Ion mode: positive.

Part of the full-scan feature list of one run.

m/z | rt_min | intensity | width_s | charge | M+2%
87.079 | 14.03 | 4.3e4 | 21 | - | -
158.092 | 14.06 | 4.2e5 | 24 | 1 | -
70.065 | 14.06 | 2.8e5 | 23 | - | -
175.057 | 14.06 | 1.8e5 | 14 | - | -
185.119 | 14.06 | 1.7e5 | 25 | 1 | -
185.134 | 14.06 | 1.2e5 | 17 | - | -
386.206 | 14.06 | 1.2e5 | 18 | - | -
433.331 | 14.06 | 9.7e4 | 511 | - | -
952.521 | 14.06 | 5.9e4 | 18 | - | -
710.076 | 14.06 | 5.8e4 | 25 | - | -
162.009 | 14.06 | 5.4e4 | 23 | - | -
540.153 | 14.06 | 5.4e4 | 12 | - | -
229.199 | 14.06 | 3.9e4 | 237 | - | -
130.098 | 14.08 | 3.1e5 | 24 | - | -
116.071 | 14.08 | 1.3e5 | 28 | - | -
349.230 | 14.08 | 6.5e4 | 15 | - | -
73.063 | 14.08 | 4.5e4 | 15 | - | -
175.127 | 14.11 | 3.9e5 | 28 | - | -
175.180 | 14.11 | 1.8e5 | 24 | - | -
175.129 | 14.11 | 1.4e5 | 23 | - | -
167.104 | 14.11 | 1.3e5 | 25 | - | -
138.105 | 14.11 | 1.2e5 | 17 | - | -
780.062 | 14.11 | 9.3e4 | 8 | - | -
157.109 | 14.11 | 7.6e4 | 25 | - | -
253.096 | 14.11 | 7.4e4 | 31 | - | -
381.220 | 14.11 | 6.5e4 | 15 | - | -
213.075 | 14.11 | 6.0e4 | 20 | - | -
779.971 | 14.11 | 4.9e4 | 15 | - | -
122.084 | 14.11 | 4.8e4 | 17 | - | -
184.130 | 14.14 | 3.6e5 | 25 | - | -
219.083 | 14.14 | 2.7e5 | 18 | - | -
238.115 | 14.14 | 6.3e4 | 25 | - | -
179.090 | 14.14 | 6.2e4 | 20 | - | -
185.062 | 14.14 | 6.0e4 | 20 | - | -
185.138 | 14.14 | 5.8e4 | 14 | - | -
235.056 | 14.14 | 5.6e4 | 15 | - | -
254.092 | 14.14 | 4.2e4 | 17 | - | -
179.064 | 14.14 | 4.1e4 | 28 | - | -
175.059 | 14.16 | 1.4e5 | 20 | - | -
251.185 | 14.16 | 1.2e5 | 324 | - | -
75.075 | 14.16 | 9.9e4 | 23 | - | -
371.212 | 14.16 | 8.0e4 | 12 | - | -
129.139 | 14.19 | 3.0e5 | 62 | - | -
185.136 | 14.19 | 1.5e5 | 28 | - | -
185.120 | 14.19 | 1.3e5 | 20 | - | -
229.091 | 14.19 | 1.2e5 | 20 | - | -
177.126 | 14.19 | 6.2e4 | 26 | - | -
359.238 | 14.19 | 6.2e4 | 14 | - | -
207.109 | 14.21 | 2.8e5 | 21 | - | -
218.186 | 14.21 | 2.3e5 | 68 | 1 | -
123.040 | 14.21 | 1.6e5 | 384 | - | -
537.166 | 14.21 | 3.9e4 | 272 | - | -
226.180 | 14.26 | 1.1e5 | 498 | - | -
138.106 | 14.29 | 9.1e4 | 12 | - | -
709.790 | 14.34 | 5.3e4 | 15 | - | -
779.882 | 14.44 | 4.2e4 | 9 | - | -
371.022 | 14.50 | 5.3e4 | 20 | - | -
366.066 | 14.52 | 7.6e4 | 20 | - | -
349.040 | 14.52 | 4.6e4 | 19 | - | -
89.107 | 14.55 | 2.5e5 | 39 | - | -
128.954 | 14.62 | 2.9e5 | 45 | - | -
256.263 | 14.65 | 7.0e4 | 31 | - | -
277.199 | 14.68 | 4.7e4 | 259 | - | -
142.948 | 14.78 | 7.5e4 | 165 | - | -
250.988 | 14.81 | 5.7e4 | 470 | - | -
89.107 | 14.88 | 2.5e5 | 16 | - | -
83.060 | 14.96 | 1.5e5 | 26 | - | -
228.196 | 15.22 | 2.4e5 | 511 | - | -
164.067 | 15.25 | 1.9e5 | 376 | - | -
714.726 | 15.25 | 5.0e4 | 6 | - | -
779.336 | 15.25 | 4.1e4 | 31 | - | -
714.643 | 15.27 | 4.0e4 | 22 | - | -
128.954 | 15.32 | 3.1e5 | 43 | - | -
257.933 | 15.58 | 6.6e4 | 19 | - | -
128.954 | 15.66 | 3.2e5 | 9 | - | -
244.190 | 15.69 | 8.7e4 | 491 | - | -
241.154 | 15.82 | 4.7e4 | 282 | - | -
89.107 | 15.84 | 4.2e5 | 104 | - | -
276.195 | 15.84 | 2.2e5 | 447 | - | -
83.060 | 15.84 | 1.7e5 | 216 | - | -
322.910 | 15.87 | 4.5e4 | 222 | - | -
400.887 | 15.89 | 4.7e4 | 211 | - | -
128.954 | 15.92 | 3.2e5 | 17 | - | -
191.128 | 15.92 | 2.0e5 | 519 | - | -
129.139 | 15.94 | 2.8e5 | 61 | - | -
172.133 | 15.94 | 2.0e5 | 404 | - | -
180.045 | 15.94 | 4.6e4 | 233 | - | -
163.071 | 15.97 | 1.6e5 | 185 | - | -
155.107 | 15.97 | 4.6e4 | 444 | - | -
128.954 | 16.13 | 3.4e5 | 17 | - | -
119.082 | 16.13 | 2.2e5 | 37 | - | -
146.980 | 16.18 | 3.6e5 | 120 | - | -
102.055 | 16.36 | 1.4e5 | 75 | - | -
176.103 | 16.49 | 9.7e4 | 34 | - | -
128.954 | 16.88 | 3.3e5 | 12 | - | -
375.937 | 16.88 | 6.1e4 | 193 | 1 | -
176.139 | 16.98 | 5.8e4 | 61 | - | -
331.002 | 17.14 | 4.9e4 | 342 | - | -
164.103 | 17.16 | 9.0e4 | 54 | - | -
135.076 | 17.27 | 1.8e5 | 8 | - | -
351.937 | 17.34 | 9.2e4 | 151 | - | -
146.980 | 17.39 | 4.6e5 | 124 | - | -
221.017 | 17.39 | 4.1e4 | 190 | - | -
158.165 | 17.42 | 2.4e5 | 94 | 1 | -
179.035 | 17.42 | 9.0e4 | 68 | - | -
367.093 | 17.42 | 6.3e4 | 81 | - | -
72.081 | 17.47 | 3.7e5 | 168 | 1 | -
378.900 | 17.47 | 4.0e4 | 152 | - | -
274.994 | 17.50 | 6.7e4 | 171 | - | -
235.913 | 17.50 | 5.1e4 | 132 | - | -
143.040 | 17.60 | 1.1e5 | 124 | - | -
197.017 | 17.63 | 8.0e4 | 152 | - | -
233.915 | 17.65 | 4.8e4 | 152 | - | -
89.107 | 17.81 | 4.7e5 | 102 | - | -
297.960 | 17.81 | 7.5e4 | 155 | - | -
144.928 | 17.84 | 1.5e5 | 183 | - | -
452.880 | 17.89 | 4.5e4 | 211 | - | -
374.903 | 17.94 | 1.3e5 | 79 | 1 | -
273.960 | 17.96 | 5.6e4 | 99 | - | -
144.928 | 18.02 | 1.9e5 | 11 | - | -
186.944 | 18.02 | 1.1e5 | 33 | 1 | -
296.926 | 18.02 | 8.5e4 | 50 | - | -
184.889 | 18.02 | 8.2e4 | 23 | - | -
202.922 | 18.02 | 7.4e4 | 33 | - | -
164.930 | 18.02 | 5.6e4 | 45 | - | -
226.937 | 18.04 | 8.9e4 | 11 | 1 | -
224.881 | 18.04 | 7.6e4 | 9 | - | -
250.892 | 18.04 | 6.3e4 | 11 | - | -
218.949 | 18.04 | 5.4e4 | 14 | - | -
290.853 | 18.04 | 4.9e4 | 9 | - | -
268.893 | 18.04 | 4.5e4 | 17 | - | -
362.897 | 18.04 | 4.4e4 | 11 | - | -
464.844 | 18.07 | 5.1e4 | 6 | - | -
398.872 | 18.07 | 4.2e4 | 11 | - | -
130.958 | 18.20 | 3.8e5 | 5 | - | -
140.972 | 18.20 | 1.5e5 | 28 | - | -
180.964 | 18.22 | 1.3e5 | 16 | - | -
805.760 | 18.27 | 6.3e4 | 7 | - | -
961.728 | 18.27 | 5.9e4 | 6 | - | -
147.169 | 18.29 | 1.4e5 | 33 | - | -
75.055 | 18.29 | 7.9e4 | 413 | - | -
82.088 | 18.29 | 7.9e4 | 23 | - | -
273.167 | 18.32 | 9.9e4 | 44 | - | -
156.948 | 18.32 | 8.0e4 | 16 | - | -
77.641 | 18.32 | 7.9e4 | 13 | - | -
103.955 | 18.32 | 7.4e4 | 169 | - | -
128.937 | 18.34 | 2.1e5 | 10 | - | -
73.195 | 18.34 | 1.1e5 | 26 | - | -
102.055 | 18.37 | 2.0e5 | 92 | - | -
90.091 | 18.37 | 1.6e5 | 13 | - | -
128.944 | 18.39 | 3.0e5 | 31 | - | -
854.293 | 18.39 | 2.8e5 | 19 | - | -
919.737 | 18.39 | 2.5e5 | 10 | - | -
234.900 | 18.39 | 2.3e5 | 25 | - | -
128.968 | 18.39 | 2.1e5 | 25 | - | -
635.320 | 18.39 | 1.7e5 | 19 | - | -
75.200 | 18.39 | 1.5e5 | 25 | - | -
806.761 | 18.39 | 1.5e5 | 13 | - | -
747.829 | 18.39 | 1.5e5 | 9 | - | -
142.967 | 18.39 | 1.3e5 | 31 | - | -
168.887 | 18.39 | 1.2e5 | 38 | - | -
86.974 | 18.39 | 8.1e4 | 13 | - | -
128.961 | 18.42 | 4.8e5 | 29 | - | -
959.757 | 18.42 | 4.7e5 | 19 | - | -
550.838 | 18.42 | 4.6e5 | 20 | - | -
274.922 | 18.42 | 4.4e5 | 32 | - | -
886.763 | 18.42 | 4.4e5 | 22 | - | -
667.792 | 18.42 | 4.3e5 | 10 | - | -
615.813 | 18.42 | 4.1e5 | 25 | 1 | -
465.886 | 18.42 | 4.0e5 | 32 | - | -
499.827 | 18.42 | 3.9e5 | 20 | - | -
488.842 | 18.42 | 3.9e5 | 19 | - | -
84.963 | 18.42 | 3.8e5 | 19 | - | -
404.886 | 18.42 | 3.8e5 | 25 | - | -
549.869 | 18.42 | 3.6e5 | 29 | - | -
711.755 | 18.42 | 3.4e5 | 20 | - | -
128.938 | 18.42 | 3.3e5 | 15 | - | -
526.832 | 18.42 | 3.1e5 | 25 | - | -
413.265 | 18.42 | 3.0e5 | 22 | - | -
865.286 | 18.42 | 2.8e5 | 22 | - | -
739.312 | 18.42 | 2.7e5 | 28 | - | -
234.821 | 18.42 | 2.6e5 | 36 | - | -
128.969 | 18.42 | 2.3e5 | 26 | - | -
250.949 | 18.42 | 2.2e5 | 29 | - | -
876.276 | 18.42 | 2.0e5 | 13 | - | -
761.794 | 18.42 | 1.8e5 | 26 | - | -
274.788 | 18.42 | 1.7e5 | 26 | - | -
779.832 | 18.42 | 1.6e5 | 12 | - | -
708.812 | 18.42 | 1.6e5 | 10 | - | -
234.937 | 18.42 | 1.6e5 | 12 | - | -
128.933 | 18.42 | 1.3e5 | 25 | - | -
70.314 | 18.42 | 1.2e5 | 29 | - | -
226.905 | 18.42 | 1.0e5 | 34 | - | -
91.420 | 18.42 | 9.5e4 | 15 | - | -
84.970 | 18.42 | 8.5e4 | 7 | - | -
85.219 | 18.42 | 7.8e4 | 26 | - | -
813.774 | 18.44 | 4.5e5 | 12 | - | -
320.904 | 18.44 | 4.4e5 | 20 | - | -
594.803 | 18.44 | 3.6e5 | 26 | - | -
709.783 | 18.44 | 3.3e5 | 23 | - | -
740.783 | 18.44 | 3.0e5 | 22 | - | -
751.773 | 18.44 | 2.8e5 | 19 | - | -
908.745 | 18.44 | 2.5e5 | 19 | - | -
488.869 | 18.44 | 2.5e5 | 31 | - | -
762.765 | 18.44 | 2.5e5 | 17 | - | -
728.321 | 18.44 | 2.3e5 | 22 | - | -
792.293 | 18.44 | 2.2e5 | 23 | - | -
835.756 | 18.44 | 2.0e5 | 16 | - | -
980.267 | 18.44 | 1.3e5 | 15 | - | -
705.837 | 18.44 | 1.2e5 | 7 | - | -
678.767 | 18.46 | 4.1e5 | 15 | - | -
976.666 | 18.46 | 3.8e5 | 23 | - | -
970.746 | 18.46 | 2.8e5 | 23 | - | -
625.801 | 18.46 | 2.7e5 | 17 | - | -
593.806 | 18.46 | 2.5e5 | 19 | - | -
981.739 | 18.46 | 2.4e5 | 22 | - | -
700.767 | 18.46 | 2.4e5 | 20 | - | -
918.268 | 18.46 | 2.3e5 | 17 | - | -
660.778 | 18.46 | 2.2e5 | 25 | - | -
960.258 | 18.46 | 2.2e5 | 19 | - | -
994.703 | 18.46 | 2.2e5 | 16 | - | -
317.915 | 18.46 | 2.2e5 | 16 | - | -
718.832 | 18.46 | 2.1e5 | 26 | - | -
941.720 | 18.46 | 2.0e5 | 12 | - | -
590.856 | 18.46 | 1.7e5 | 32 | - | -
624.330 | 18.46 | 1.5e5 | 9 | - | -
80.085 | 18.46 | 1.1e5 | 23 | - | -
84.532 | 18.46 | 7.5e4 | 15 | - | -
910.722 | 18.49 | 5.0e5 | 26 | - | -
656.801 | 18.49 | 4.4e5 | 23 | - | -
939.749 | 18.49 | 4.1e5 | 19 | - | -
169.980 | 18.49 | 4.0e5 | 35 | - | -
855.764 | 18.49 | 3.5e5 | 19 | - | -
889.746 | 18.49 | 3.0e5 | 23 | - | -
750.301 | 18.49 | 3.0e5 | 7 | - | -
316.920 | 18.49 | 2.8e5 | 31 | - | -
708.311 | 18.49 | 2.5e5 | 17 | - | -
213.110 | 18.49 | 2.4e5 | 32 | - | -
781.302 | 18.49 | 2.2e5 | 23 | 2 | -
834.286 | 18.49 | 2.1e5 | 22 | 2 | -
356.913 | 18.49 | 1.8e5 | 22 | - | -
75.200 | 18.49 | 1.8e5 | 17 | - | -
697.320 | 18.49 | 1.7e5 | 31 | - | -
644.339 | 18.49 | 1.6e5 | 7 | - | -
655.330 | 18.49 | 1.6e5 | 19 | - | -
398.840 | 18.49 | 1.4e5 | 20 | - | -
72.757 | 18.49 | 1.1e5 | 26 | - | -
332.869 | 18.49 | 1.1e5 | 22 | - | -
105.042 | 18.51 | 3.5e5 | 19 | - | -
466.887 | 18.51 | 2.6e5 | 31 | - | -
793.765 | 18.51 | 2.4e5 | 19 | - | -
972.720 | 18.51 | 2.3e5 | 28 | - | -
961.729 | 18.51 | 2.0e5 | 19 | - | -
70.315 | 18.51 | 2.0e5 | 29 | - | -
292.876 | 18.51 | 2.0e5 | 31 | - | -
104.008 | 18.51 | 1.9e5 | 29 | - | -
497.856 | 18.51 | 1.8e5 | 26 | - | -
70.754 | 18.51 | 1.8e5 | 13 | - | -
73.196 | 18.51 | 1.5e5 | 20 | - | -
844.725 | 18.51 | 1.3e5 | 20 | - | -
773.754 | 18.51 | 1.3e5 | 26 | - | -
100.752 | 18.51 | 1.2e5 | 20 | - | -
77.204 | 18.51 | 9.0e4 | 15 | - | -
110.083 | 18.51 | 6.5e4 | 12 | - | -
442.901 | 18.54 | 4.7e5 | 25 | - | -
729.792 | 18.54 | 4.5e5 | 17 | - | -
561.828 | 18.54 | 4.4e5 | 22 | - | -
946.793 | 18.54 | 4.3e5 | 23 | - | -
106.972 | 18.54 | 4.0e5 | 25 | - | -
862.811 | 18.54 | 4.0e5 | 17 | - | -
466.842 | 18.54 | 3.6e5 | 17 | - | -
659.777 | 18.54 | 3.4e5 | 20 | - | -
824.765 | 18.54 | 2.9e5 | 20 | - | -
770.312 | 18.54 | 2.9e5 | 15 | 2 | -
949.267 | 18.54 | 2.3e5 | 19 | - | -
398.885 | 18.54 | 2.2e5 | 26 | - | -
510.851 | 18.54 | 2.2e5 | 28 | - | -
72.758 | 18.54 | 2.1e5 | 26 | - | -
79.647 | 18.54 | 2.0e5 | 25 | - | -
686.330 | 18.54 | 1.8e5 | 31 | - | -
215.125 | 18.54 | 1.3e5 | 34 | - | -
612.867 | 18.54 | 1.2e5 | 15 | - | -
104.992 | 18.54 | 1.1e5 | 35 | - | -
107.641 | 18.54 | 1.1e5 | 19 | - | -
234.077 | 18.56 | 3.6e5 | 47 | - | -
897.756 | 18.56 | 3.5e5 | 25 | - | -
896.286 | 18.56 | 3.0e5 | 17 | - | -
907.277 | 18.56 | 2.9e5 | 20 | 2 | -
805.760 | 18.56 | 2.7e5 | 16 | - | -
877.748 | 18.56 | 2.6e5 | 16 | - | -
815.747 | 18.56 | 2.5e5 | 15 | - | -
991.760 | 18.56 | 2.4e5 | 20 | - | -
572.805 | 18.56 | 2.3e5 | 16 | - | -
528.855 | 18.56 | 2.3e5 | 22 | - | -
689.773 | 18.56 | 2.2e5 | 15 | - | -
747.830 | 18.56 | 2.1e5 | 12 | - | -
550.870 | 18.56 | 2.0e5 | 19 | - | -
559.856 | 18.56 | 2.0e5 | 26 | - | -
865.786 | 18.56 | 1.8e5 | 13 | - | -
719.303 | 18.56 | 1.8e5 | 19 | - | -
77.642 | 18.56 | 1.7e5 | 15 | - | -
888.707 | 18.56 | 1.7e5 | 7 | - | -
82.089 | 18.56 | 1.6e5 | 23 | - | -
843.303 | 18.56 | 1.4e5 | 28 | - | -
79.646 | 18.56 | 1.4e5 | 25 | - | -
722.778 | 18.56 | 1.3e5 | 22 | - | -
420.318 | 18.56 | 1.1e5 | 94 | - | -
98.309 | 18.56 | 9.7e4 | 22 | - | -
509.850 | 18.59 | 3.4e5 | 28 | - | -
554.814 | 18.59 | 3.3e5 | 17 | - | -
340.903 | 18.59 | 2.6e5 | 29 | - | -
168.952 | 18.59 | 2.1e5 | 34 | - | -
846.745 | 18.59 | 2.0e5 | 22 | - | -
837.726 | 18.59 | 2.0e5 | 15 | - | -
422.885 | 18.59 | 1.9e5 | 23 | - | -
792.794 | 18.59 | 1.8e5 | 10 | - | -
938.278 | 18.59 | 1.7e5 | 25 | - | -
248.931 | 18.59 | 1.6e5 | 31 | - | -
699.768 | 18.59 | 1.6e5 | 23 | - | -
583.810 | 18.61 | 4.4e5 | 17 | - | -
539.847 | 18.61 | 4.0e5 | 19 | - | -
739.814 | 18.61 | 3.5e5 | 20 | - | -
170.950 | 18.61 | 3.2e5 | 35 | - | -
656.832 | 18.61 | 2.7e5 | 15 | - | -
234.933 | 18.61 | 2.6e5 | 35 | - | -
949.767 | 18.61 | 2.5e5 | 12 | - | -
888.739 | 18.61 | 2.4e5 | 23 | - | -
128.798 | 18.61 | 2.1e5 | 20 | - | -
801.312 | 18.61 | 1.9e5 | 26 | - | -
666.321 | 18.61 | 1.5e5 | 15 | - | -
784.742 | 18.61 | 1.3e5 | 23 | - | -
77.204 | 18.61 | 5.9e4 | 9 | - | -
169.949 | 18.63 | 5.0e5 | 34 | - | -
519.838 | 18.63 | 3.2e5 | 28 | - | -
209.972 | 18.63 | 2.8e5 | 34 | - | -
234.825 | 18.63 | 2.2e5 | 17 | - | -
274.791 | 18.63 | 1.7e5 | 13 | - | -
74.060 | 18.63 | 9.7e4 | 9 | - | -
462.877 | 18.63 | 7.0e4 | 13 | - | -
84.963 | 18.66 | 3.3e5 | 12 | - | -
235.010 | 18.66 | 1.6e5 | 15 | - | -
572.822 | 18.66 | 1.5e5 | 12 | - | -
817.719 | 18.66 | 1.4e5 | 10 | - | -
731.754 | 18.68 | 1.4e5 | 10 | - | -
209.942 | 18.68 | 1.1e5 | 20 | - | -
484.895 | 18.68 | 1.0e5 | 21 | - | -
88.112 | 18.68 | 1.0e5 | 20 | - | -
158.165 | 18.68 | 1.0e5 | 15 | - | -
433.331 | 18.71 | 1.0e5 | 80 | - | -
210.943 | 18.71 | 7.7e4 | 13 | - | -
100.752 | 18.71 | 5.5e4 | 9 | - | -
128.971 | 18.73 | 1.7e5 | 6 | - | -
224.128 | 18.73 | 9.5e4 | 83 | - | -
728.822 | 18.73 | 7.6e4 | 13 | - | -
313.143 | 18.76 | 9.6e4 | 80 | - | -
90.055 | 18.76 | 6.6e4 | 81 | - | -
129.139 | 18.78 | 4.9e5 | 73 | - | -
212.033 | 18.78 | 1.6e5 | 38 | - | -
226.936 | 18.78 | 7.9e4 | 16 | - | -
128.936 | 18.78 | 7.6e4 | 12 | - | -
128.800 | 18.78 | 7.4e4 | 12 | - | -
425.287 | 18.78 | 6.2e4 | 12 | - | -
180.964 | 18.80 | 1.5e5 | 34 | - | -
274.788 | 18.80 | 1.1e5 | 6 | - | -
213.160 | 18.80 | 8.5e4 | 77 | - | -
163.071 | 18.80 | 8.0e4 | 67 | - | -
312.907 | 18.80 | 6.7e4 | 12 | - | -
100.112 | 18.80 | 6.1e4 | 52 | - | -
172.153 | 18.83 | 9.3e4 | 84 | - | -
114.091 | 18.83 | 5.6e4 | 57 | - | -
113.071 | 18.83 | 4.4e4 | 41 | - | -
329.005 | 18.85 | 1.5e5 | 90 | - | -
224.881 | 18.85 | 7.8e4 | 13 | - | -
378.879 | 18.85 | 7.1e4 | 9 | - | -
331.001 | 18.85 | 6.7e4 | 38 | - | -
184.889 | 18.85 | 5.5e4 | 19 | - | -
290.268 | 18.85 | 4.9e4 | 33 | - | -
190.050 | 18.85 | 4.4e4 | 72 | - | -
247.166 | 18.88 | 8.8e4 | 75 | - | -
75.055 | 18.88 | 8.2e4 | 81 | - | -
203.223 | 18.88 | 6.0e4 | 9 | - | -
99.055 | 18.88 | 4.2e4 | 60 | - | -
149.023 | 18.90 | 4.2e5 | 93 | - | -
129.109 | 18.90 | 5.2e4 | 9 | - | -
186.944 | 18.93 | 1.0e5 | 21 | - | -
202.922 | 18.93 | 6.7e4 | 9 | - | -
736.748 | 18.93 | 6.7e4 | 11 | - | -
138.091 | 18.93 | 6.0e4 | 69 | - | -
900.767 | 18.93 | 4.4e4 | 12 | - | -
140.972 | 18.95 | 1.6e5 | 24 | - | -
608.777 | 18.95 | 9.3e4 | 14 | - | -
692.784 | 18.95 | 8.2e4 | 11 | - | -
93.021 | 18.95 | 5.5e4 | 71 | - | -
922.749 | 18.95 | 4.9e4 | 8 | - | -
440.838 | 18.98 | 2.2e5 | 11 | - | -
502.812 | 18.98 | 2.0e5 | 14 | - | -
568.784 | 18.98 | 2.0e5 | 11 | - | -
674.747 | 18.98 | 1.1e5 | 9 | - | -
586.821 | 18.98 | 9.9e4 | 12 | - | -
652.766 | 18.98 | 8.8e4 | 14 | - | -
